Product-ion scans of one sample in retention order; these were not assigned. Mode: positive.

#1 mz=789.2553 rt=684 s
ms2 = [(381.0503, 3), (390.2756, 4), (417.2917, 3), (424.2997, 4), (432.3090, 4), (445.3119, 3), (475.8341, 4), (478.3378, 3), (496.3793, 3), (540.3900, 3), (591.4366, 5), (619.4471, 3), (621.4489, 3), (649.4621, 3), (704.8351, 3), (725.8577, 3), (740.2179, 12), (740.5526, 18), (740.8060, 3), (740.8849, 26), (741.2186, 8), (741.5552, 9), (751.5936, 3), (770.2366, 4), (783.9566, 3), (784.4388, 3), (786.3945, 3), (789.2548, 100)]

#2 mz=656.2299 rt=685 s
ms2 = [(82.9545, 6), (144.0931, 9), (191.1431, 6), (233.1985, 6), (319.2047, 6), (401.2740, 6), (403.7829, 7), (421.3022, 7), (421.9594, 7), (424.2971, 8), (464.3327, 7), (505.3586, 6), (507.3481, 7), (527.8861, 6), (569.4216, 6), (598.9301, 8), (623.4319, 6), (653.4615, 9), (654.2063, 6), (656.2254, 100)]

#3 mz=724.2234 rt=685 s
ms2 = [(99.0858, 28), (117.0981, 63), (175.1446, 26), (186.1342, 38), (351.7464, 29), (380.2697, 100), (389.2740, 54), (409.2970, 48), (409.7931, 71), (438.3146, 71), (438.8169, 59), (447.3216, 43), (467.3385, 70), (496.3572, 50), (505.3687, 64), (525.3813, 64), (525.8941, 31), (554.4076, 37), (563.4164, 43), (564.4250, 28), (583.4185, 27), (621.4604, 50), (679.5035, 48), (720.8608, 47), (721.2065, 45), (721.5347, 55), (721.8696, 27), (722.5278, 30)]

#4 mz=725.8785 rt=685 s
ms2 = [(117.0992, 1), (350.2368, 1), (351.2505, 1), (380.2669, 2), (389.2769, 2), (409.2962, 2), (438.3152, 2), (438.8183, 1), (447.3225, 2), (448.3260, 1), (467.3404, 2), (496.3604, 3), (496.8631, 1), (505.3697, 1), (525.3846, 2), (525.8843, 1), (554.4080, 1), (621.4548, 2), (679.5057, 1), (706.1935, 2), (706.5259, 1), (706.8643, 1), (725.8794, 100)]

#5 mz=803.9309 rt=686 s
ms2 = [(175.1428, 3), (395.2836, 4), (410.2799, 5), (438.8205, 3), (447.3184, 2), (468.3273, 3), (497.3459, 2), (499.8143, 2), (555.3919, 4), (613.4238, 2), (725.5395, 2), (725.8778, 5), (726.2106, 3), (737.5367, 2), (739.8857, 3), (740.2242, 5), (740.5580, 3), (740.8894, 3), (741.2158, 2), (754.5407, 2), (754.8500, 3), (754.8964, 2), (755.2290, 8), (755.5724, 5), (755.9032, 3), (773.4821, 3), (802.1452, 2), (803.9301, 100)]

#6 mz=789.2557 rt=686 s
ms2 = [(157.1333, 3), (241.1651, 2), (244.1846, 3), (329.2058, 3), (402.7994, 2), (446.3200, 2), (467.3327, 2), (475.3358, 2), (482.3499, 3), (505.3608, 3), (511.3657, 2), (579.4080, 2), (627.9527, 3), (635.4451, 2), (725.5407, 2), (725.8742, 4), (726.2095, 4), (740.2147, 12), (740.3030, 2), (740.5534, 17), (740.8868, 15), (741.2274, 7), (741.5656, 3), (741.8893, 4), (753.5654, 2), (784.3456, 2), (786.5874, 2), (789.2554, 100)]

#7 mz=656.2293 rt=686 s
ms2 = [(117.1000, 6), (209.1387, 7), (319.1949, 7), (343.2431, 6), (353.2521, 7), (367.7477, 8), (388.2646, 9), (410.8209, 6), (423.8204, 7), (445.9697, 7), (453.3322, 9), (454.3354, 7), (482.3428, 8), (497.3531, 6), (526.3854, 6), (554.4073, 8), (563.3038, 7), (566.0864, 6), (640.6123, 6), (656.2291, 100)]

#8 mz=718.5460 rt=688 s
ms2 = [(117.0969, 43), (186.1374, 27), (331.2266, 35), (342.2434, 30), (351.2435, 45), (380.2719, 92), (380.7744, 34), (389.2763, 47), (409.2928, 86), (409.7952, 53), (410.2906, 29), (438.3140, 100), (438.8132, 74), (439.3202, 28), (447.3214, 74), (467.3405, 80), (467.8369, 54), (496.3629, 60), (496.8602, 36), (505.3685, 53), (525.3859, 53), (525.8814, 29), (554.4078, 30), (583.4298, 32), (641.4750, 28), (661.4940, 33), (679.5020, 28), (715.2667, 32)]

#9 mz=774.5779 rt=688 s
ms2 = [(82.0804, 4), (273.7058, 4), (366.2433, 4), (409.8374, 4), (425.3228, 3), (439.3518, 3), (453.3137, 5), (477.3326, 4), (621.4608, 3), (679.4905, 4), (700.3295, 4), (706.2130, 4), (706.5205, 7), (706.8549, 5), (724.8683, 3), (725.5378, 28), (725.8749, 41), (725.9915, 4), (726.2103, 26), (726.5488, 19), (726.8896, 14), (727.2069, 11), (730.8544, 5), (754.8343, 3), (754.8976, 6), (755.2195, 8), (755.5620, 5), (774.5776, 100)]

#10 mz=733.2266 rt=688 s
ms2 = [(158.9738, 55), (203.1075, 52), (322.2267, 53), (375.2515, 48), (380.2765, 90), (389.2733, 64), (402.2830, 95), (409.2926, 88), (431.3033, 64), (431.8125, 60), (438.3118, 64), (438.8209, 59), (460.3258, 56), (467.3401, 45), (489.3506, 61), (490.3533, 46), (495.8450, 52), (496.3589, 100), (518.3690, 95), (518.8798, 66), (526.8953, 53), (576.9086, 64), (634.9677, 48), (706.8571, 48), (707.1920, 45), (714.5212, 48), (731.1909, 93), (731.5457, 58)]

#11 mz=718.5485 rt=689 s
ms2 = [(117.0987, 58), (157.1317, 25), (186.1382, 34), (313.2176, 29), (322.2226, 25), (331.2287, 25), (351.2482, 32), (371.2632, 32), (380.2674, 50), (380.7671, 23), (389.2735, 43), (409.2896, 43), (409.7957, 33), (438.3170, 100), (438.8096, 27), (447.3189, 57), (467.3392, 74), (467.8384, 61), (468.3369, 25), (496.3651, 63), (496.8610, 31), (505.3704, 34), (525.3823, 33), (525.8831, 42), (554.4035, 24), (554.9046, 26), (583.9361, 22), (679.5024, 26)]

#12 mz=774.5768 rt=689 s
ms2 = [(115.0815, 4), (117.0959, 4), (175.1403, 4), (233.1881, 3), (361.2449, 5), (409.2984, 6), (424.3005, 7), (433.3134, 3), (438.3114, 3), (477.3296, 6), (482.3535, 10), (482.8434, 4), (496.3562, 4), (496.8578, 3), (511.3633, 3), (511.8611, 4), (627.4560, 4), (712.1057, 3), (725.5404, 24), (725.8773, 43), (726.0411, 4), (726.2096, 43), (726.5446, 26), (726.8837, 12), (727.2079, 4), (754.8974, 5), (768.5595, 4), (774.5781, 100)]

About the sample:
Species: Mus musculus
Mass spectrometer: maXis
Sample: treatment: pHMO in drinking water; method: C18 reverse phase, positive ESI LC-MS/MS; treatment stage: Post-treatment; material: feces; time: day after treatment: d14
